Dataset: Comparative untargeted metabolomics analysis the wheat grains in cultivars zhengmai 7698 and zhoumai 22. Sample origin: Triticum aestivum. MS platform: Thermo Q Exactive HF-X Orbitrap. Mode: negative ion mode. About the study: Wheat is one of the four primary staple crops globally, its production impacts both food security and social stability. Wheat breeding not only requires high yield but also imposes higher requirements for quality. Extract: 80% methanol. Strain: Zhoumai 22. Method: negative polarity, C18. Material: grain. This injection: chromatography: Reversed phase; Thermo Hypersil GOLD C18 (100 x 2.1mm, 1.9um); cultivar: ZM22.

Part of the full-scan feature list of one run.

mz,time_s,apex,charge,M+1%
505.294,479,2.3e6,1,33
483.312,480,7.6e6,1,33
121.028,480,6.7e6,-,-
337.200,480,2.7e6,-,-
283.228,481,1.6e6,-,-
721.366,481,7.4e6,1,38
675.360,481,5.5e6,1,37
789.354,481,1.6e6,1,47
391.286,483,4.9e6,1,26
459.274,483,1.9e6,1,31
257.212,484,1.5e6,-,-
500.234,485,6.3e6,1,30
333.205,485,9.8e6,1,21
439.285,485,4.2e6,1,39
401.192,485,2.0e6,1,23
469.178,485,1.3e6,1,29
294.953,487,1.5e6,-,-
417.228,487,1.6e6,1,26
220.147,488,1.8e6,-,-
285.244,489,7.9e6,-,-
407.203,489,4.5e6,1,20
475.190,489,2.9e6,1,19
353.231,489,2.4e6,1,24
747.412,489,2.3e6,1,46
611.166,489,1.6e6,-,-
543.178,490,2.2e6,1,25
431.244,490,7.7e6,1,28
399.218,490,5.2e6,1,25
499.232,490,3.3e6,-,-
619.422,490,2.8e6,-,-
521.213,490,1.7e6,1,35
543.296,490,1.5e6,-,-
269.212,491,6.6e6,1,20
337.200,491,2.1e6,1,20
857.341,491,1.7e6,1,46
363.216,492,1.0e7,1,21
789.354,492,4.6e6,1,41
397.135,492,3.2e6,1,18
317.210,492,1.6e6,-,-
431.203,493,2.2e6,1,21
